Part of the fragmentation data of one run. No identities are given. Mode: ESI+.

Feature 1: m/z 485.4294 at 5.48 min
59.063;1000
452.333;221
450.426;88

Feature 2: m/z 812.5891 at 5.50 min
754.540;1000
812.594;383
184.074;136
794.606;69
752.514;55
752.544;16

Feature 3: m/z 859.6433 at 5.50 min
413.267;1000
469.332;276
469.365;128
752.522;53
59.062;29
800.528;27
777.508;23
777.532;22
776.498;22
731.527;21
828.492;17
184.071;17
801.565;15
767.586;14
772.550;14
301.150;13
594.460;13
413.413;11
730.519;10

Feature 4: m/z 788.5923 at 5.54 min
730.538;1000
788.583;507
599.503;180
184.073;141
770.609;17
771.520;17
313.270;13

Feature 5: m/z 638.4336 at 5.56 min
638.433;1000
621.309;599
88.113;284
509.186;113
565.247;94
453.126;27
335.177;22
279.114;19
223.050;13
636.401;12
271.206;12
215.145;9

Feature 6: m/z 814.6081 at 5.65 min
756.554;1000
814.602;191
184.074;132
755.461;48
631.472;42

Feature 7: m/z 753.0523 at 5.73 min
725.557;1000
703.576;810
184.073;456
666.485;220
726.560;208
743.462;194
753.052;151
619.468;148
542.489;132
704.570;66
620.463;46
704.595;40
744.487;29
667.513;27
667.487;21
543.492;18
146.986;13

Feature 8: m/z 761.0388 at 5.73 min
761.041;1000
703.577;674
184.072;237
478.328;53
524.308;48
632.936;45
520.524;34
682.452;30
521.511;20
185.077;20
462.800;19
597.479;17
524.332;17
219.184;17
701.345;17
597.509;16
731.509;14
186.082;13
603.384;12
503.288;11
744.532;10
632.908;10

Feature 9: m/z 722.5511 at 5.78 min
722.549;1000
520.507;74
502.500;74
693.010;48
184.074;23
693.515;23
682.446;21
462.800;17
521.512;14
280.266;14
503.503;10
346.015;8
720.244;8
656.437;6

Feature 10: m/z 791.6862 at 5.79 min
783.573;1000
782.569;910
704.578;723
184.073;387
784.576;141
703.574;109
732.469;51
608.471;44
791.683;43
185.076;41
781.558;20
602.517;12

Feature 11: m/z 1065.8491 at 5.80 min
703.574;1000
725.558;666
1065.843;287
184.074;130
704.578;112
666.480;95
726.565;62
542.495;42
667.489;19
782.569;12

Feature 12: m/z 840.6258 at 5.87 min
782.569;1000
840.620;269
184.073;104

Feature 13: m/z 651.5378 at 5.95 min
651.541;1000
616.500;429
634.526;37
616.581;36
634.486;29
616.561;27
634.440;23
339.289;21
261.110;19
163.142;18
616.625;17
313.280;16
109.105;12
649.437;12
634.550;12
598.499;11
564.405;11
97.101;9
375.276;9
135.114;8
338.278;7
189.128;6

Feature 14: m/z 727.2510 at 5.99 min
668.498;1000
544.507;434
586.487;134
522.517;43
146.984;25

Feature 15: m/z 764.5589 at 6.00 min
764.557;1000
184.074;183
623.504;123
524.309;7
337.274;6

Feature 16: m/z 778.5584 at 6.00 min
733.561;1000
732.553;992
184.074;564
727.565;127
729.588;84
719.457;82
734.559;59
719.440;59
185.077;50
751.569;47
720.530;46
728.593;45
623.502;37
728.567;36
645.483;31
719.520;29
751.610;27
595.520;24
727.611;20
707.659;19
595.467;18
146.978;16

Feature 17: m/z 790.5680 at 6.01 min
732.555;1000
790.577;684
369.352;486
404.390;179
184.074;168
649.523;95
757.551;13

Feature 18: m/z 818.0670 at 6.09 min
759.571;1000
760.569;794
184.073;640
782.563;264
804.552;230
784.575;133
758.574;101
783.563;85
788.030;84
185.076;61
717.598;54
786.599;49
785.565;41
783.582;38
806.546;33
745.480;31
785.586;29
805.563;28
781.549;28
808.578;23
671.490;21
780.562;18

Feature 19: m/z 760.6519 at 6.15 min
184.072;1000
185.075;580
186.077;358
758.150;117
125.000;79
86.097;34
497.341;28
498.344;23

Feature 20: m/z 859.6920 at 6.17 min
758.569;1000
184.073;193
759.572;92
859.690;43
760.575;23
185.075;10

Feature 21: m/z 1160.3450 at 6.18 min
780.547;1000
758.570;768
804.550;575
1160.330;500
782.567;402
781.552;291
759.573;143
721.474;119
184.072;102
783.554;49
805.564;44
783.574;41
745.477;39
621.475;39
722.489;35
597.498;26
597.466;23
598.483;23
768.546;19
805.543;17
745.453;13
783.602;12

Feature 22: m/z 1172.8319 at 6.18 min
758.566;1000
780.555;674
782.571;363
808.581;317
805.555;265
1172.830;211
830.577;201
804.530;192
781.551;151
759.557;138
804.576;134
806.541;127
830.538;125
184.075;117
597.479;99
828.540;82
793.609;76
807.578;58
758.605;54
781.590;45
760.586;37
829.567;35

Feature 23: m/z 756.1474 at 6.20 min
184.074;1000
185.075;123
124.999;34

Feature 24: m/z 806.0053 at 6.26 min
785.587;1000
747.491;776
184.073;767
784.584;681
623.500;611
786.588;518
601.517;117
185.076;61
146.981;56
803.987;27
124.999;16
781.560;14
465.244;12
504.343;12
186.078;10

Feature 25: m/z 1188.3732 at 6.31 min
784.583;1000
808.578;532
806.564;340
807.565;324
785.586;312
1188.359;296
184.072;99
786.588;71
809.585;70
748.484;23
747.498;21
782.566;16
758.567;14
772.587;12
624.509;11

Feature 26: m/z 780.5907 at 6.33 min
184.073;1000
759.566;838
758.572;777
721.472;292
597.487;210
625.514;43
185.076;40
146.980;38
760.580;35
778.093;32

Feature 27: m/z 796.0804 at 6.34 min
184.073;1000
784.584;520
785.588;470
796.075;107
747.495;79
748.494;62
623.501;57
624.507;52
786.591;48
794.037;28
790.572;23
125.000;21
510.359;13
185.077;13
602.526;12
601.521;10

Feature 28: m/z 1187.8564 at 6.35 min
806.567;1000
784.584;924
807.568;551
785.584;476
1187.865;411
808.582;113
184.072;92
772.583;72
747.487;60
623.499;41
748.493;40
773.589;27
786.590;24
796.586;12
798.600;11
809.588;11
805.561;10

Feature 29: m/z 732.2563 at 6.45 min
184.073;1000
185.076;323
714.599;91
125.000;44
730.270;36
86.098;17

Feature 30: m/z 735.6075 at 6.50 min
184.073;1000
185.076;336
733.223;56
125.000;43
497.341;18
86.098;17

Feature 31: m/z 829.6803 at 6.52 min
829.678;1000
742.572;341
184.073;232
771.596;197
601.517;65
770.605;26
759.575;14
770.579;12
773.598;12
646.560;9
186.075;9
770.508;8
746.595;8
827.005;8
812.555;7
500.278;7
812.586;7
769.573;7
746.563;6
219.173;6

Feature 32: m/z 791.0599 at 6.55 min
606.549;1000
732.495;507
605.549;352
184.071;277
731.493;240
791.057;207
783.576;190
761.584;153
782.564;150
650.521;115
608.509;106
760.566;92
185.076;70
607.497;69
772.568;64
760.596;64
478.339;58
774.565;56
146.979;55
504.341;52
585.526;52
649.521;50

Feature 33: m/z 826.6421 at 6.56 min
826.637;1000
768.591;731
184.073;181
766.616;23
767.489;22
766.563;20
766.588;19
808.639;16
602.524;12
626.521;12
627.538;9
685.564;8

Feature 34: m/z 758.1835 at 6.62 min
184.074;1000
185.077;143
740.612;43
125.000;22
756.199;15

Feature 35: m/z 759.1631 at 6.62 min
184.074;1000
185.076;233
186.079;62
125.000;28
741.612;26

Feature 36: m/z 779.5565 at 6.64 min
720.527;1000
596.541;657
580.538;407
760.585;264
761.590;149
504.346;147
638.552;142
184.073;139
478.328;103
744.617;70
577.523;55
594.556;54
638.438;54
651.453;53
610.515;47
610.539;37

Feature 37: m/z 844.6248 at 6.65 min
844.623;1000
786.600;841
836.604;243
184.073;234
835.600;216
837.612;115
834.598;113
761.588;68
757.622;30
785.529;16
219.175;11

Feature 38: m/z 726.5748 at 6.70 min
585.525;1000
337.274;108
390.277;61
330.281;13

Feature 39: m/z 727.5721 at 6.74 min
586.530;1000
337.274;825
338.278;807
390.278;419
391.283;375
709.537;68
461.290;67
460.285;62
585.520;59
710.511;45
340.290;33
725.217;31
464.306;23
465.321;21
388.257;21

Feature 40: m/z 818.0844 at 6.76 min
818.075;1000
184.074;108
502.327;54
675.939;53
526.333;44
506.357;40
503.331;30
810.589;28
603.535;21
675.453;20
526.307;19
786.605;17
507.365;16
815.429;13
789.453;13
627.533;11
517.318;11
533.805;11
811.627;10
504.291;9
761.583;9
507.356;9

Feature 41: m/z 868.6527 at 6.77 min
810.601;1000
868.657;214
184.073;105
808.575;14

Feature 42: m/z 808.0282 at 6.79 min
787.603;1000
786.596;803
749.507;692
625.514;563
788.604;461
184.074;446
603.534;116
185.076;52
146.982;39
805.993;20
125.000;14
465.231;10
789.594;10

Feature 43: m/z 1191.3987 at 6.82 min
786.600;1000
809.585;696
808.578;691
787.601;585
1191.385;580
810.597;456
788.607;160
184.074;106
749.505;60
750.511;47
836.619;28
775.607;25
811.621;24
801.629;22
774.602;17
626.523;17
751.531;12
625.514;11
776.615;11
784.063;10

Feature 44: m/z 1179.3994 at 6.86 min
786.602;1000
808.584;325
774.607;296
796.581;258
812.612;174
787.612;127
720.589;118
794.613;112
775.611;98
797.602;93
766.590;87
772.546;78
809.608;78
744.598;73
796.620;71
797.573;68
787.581;61
184.077;60
751.544;60
184.070;53
797.635;53
742.573;51

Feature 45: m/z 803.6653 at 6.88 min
803.656;1000
745.593;560
184.073;253
413.266;90
744.591;40
185.078;16
785.650;11
797.591;10
743.571;10
451.327;8
796.574;7
774.603;7
801.095;6
387.290;6
437.315;6
465.342;6

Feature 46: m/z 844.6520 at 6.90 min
786.600;1000
844.641;739
184.073;147
788.605;104
785.544;13

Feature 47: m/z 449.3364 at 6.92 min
449.338;1000
59.063;711
419.290;55
407.392;41

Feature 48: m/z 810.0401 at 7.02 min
184.073;1000
784.583;317
785.589;252
775.517;49
725.509;48
651.528;42
759.641;39
762.591;38
726.507;35
626.516;34
783.635;29
794.616;28
776.541;27
652.535;27
124.999;25
763.607;24
601.519;24
602.519;23
761.655;23
782.607;23
776.504;22
749.511;22

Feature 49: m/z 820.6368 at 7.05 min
762.600;1000
184.074;267

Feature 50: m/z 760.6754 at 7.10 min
184.073;1000
185.076;380
742.629;129
758.209;50
125.000;47
86.098;18

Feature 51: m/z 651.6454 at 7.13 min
534.521;1000
264.268;310
552.534;290
651.641;198
516.517;59
282.278;48
504.514;30
252.269;28
335.246;16
100.114;15
334.247;14

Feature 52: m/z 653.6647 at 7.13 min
534.527;1000
102.129;937
552.538;832
264.268;568
536.528;344
516.513;194
535.522;186
554.537;161
553.538;133
265.272;119
282.279;109
266.295;100
518.527;65
506.513;64
504.511;64
636.570;36
618.584;35
284.264;32
270.282;31
101.106;29
60.083;26
252.268;23

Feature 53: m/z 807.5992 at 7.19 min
748.560;1000
624.568;550
579.534;243
720.555;173

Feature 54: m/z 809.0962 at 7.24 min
749.564;1000
625.572;788
750.568;539
184.073;486
785.646;289
626.575;248
580.535;243
624.566;187
748.556;182
721.561;130
774.570;105
784.578;94
784.632;81
722.558;70
783.637;68
668.566;65
640.567;59
809.107;56
581.554;46
809.088;45
667.557;44
581.531;42

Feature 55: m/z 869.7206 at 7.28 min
811.665;1000
184.073;165
782.572;68
810.557;28
809.661;21
784.568;19
813.640;19
848.652;18
686.536;17
784.598;17
784.623;17
836.624;15
784.654;12
786.586;12
793.654;11
833.635;11

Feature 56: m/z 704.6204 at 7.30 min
88.114;1000
184.074;693
563.539;368
605.313;157
185.077;116
669.611;101
686.555;47
644.291;36
370.359;30
369.361;27

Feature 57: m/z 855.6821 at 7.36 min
855.671;1000
795.628;608
796.603;81
736.562;72
797.618;60
184.072;51
612.562;41
219.173;31
220.176;21
825.614;15
471.349;15
797.646;14
756.621;12
803.616;11
594.572;9
811.662;9
738.598;8
576.586;7
837.758;7
833.625;7
795.504;6
785.536;6

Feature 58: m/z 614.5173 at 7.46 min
614.512;1000
579.373;112
100.112;108
563.345;71
597.377;42
281.016;36
295.031;33
597.464;31
579.531;26
579.496;25
370.355;23
341.288;15
282.999;13
238.973;13
371.369;13
369.350;13
309.055;12
419.319;10
542.326;9
573.407;8
561.348;8
267.006;8

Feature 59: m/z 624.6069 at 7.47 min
624.603;1000
589.513;834
327.256;351
379.281;124
407.318;112
435.348;100
59.062;97
519.452;92
547.469;79
606.589;71
588.496;70
622.521;56
437.357;54
463.371;51
548.544;49
575.526;46
95.091;44
607.408;42
607.391;39
338.279;39
587.503;39
326.282;39

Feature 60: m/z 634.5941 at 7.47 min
599.503;1000
313.274;698
617.513;498
337.273;168
339.290;151
361.273;107
287.238;75
335.259;55
269.228;49
203.180;36
311.259;36
261.223;34
243.211;23
239.150;22
245.228;19
239.238;14
263.235;14
133.101;12
189.164;12

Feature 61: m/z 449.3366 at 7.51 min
449.337;1000
59.063;717
419.312;198
410.305;47
350.347;21
162.951;21
410.810;20
419.808;19
262.254;16
222.022;8

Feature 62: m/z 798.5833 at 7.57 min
787.666;1000
184.073;888
391.284;275
750.574;257
626.584;211
739.582;68
149.024;53
657.583;41
167.034;40
279.158;31

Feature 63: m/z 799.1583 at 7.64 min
788.667;1000
787.664;883
184.073;847
750.583;394
799.148;292
751.575;284
627.586;175
658.588;131
626.602;102
391.281;88
751.606;55
626.572;53
407.306;46
789.674;40
657.572;33
797.103;32
786.134;32
781.666;32
185.078;29
125.001;28
408.327;23
586.581;21

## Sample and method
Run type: pooled QC
Method: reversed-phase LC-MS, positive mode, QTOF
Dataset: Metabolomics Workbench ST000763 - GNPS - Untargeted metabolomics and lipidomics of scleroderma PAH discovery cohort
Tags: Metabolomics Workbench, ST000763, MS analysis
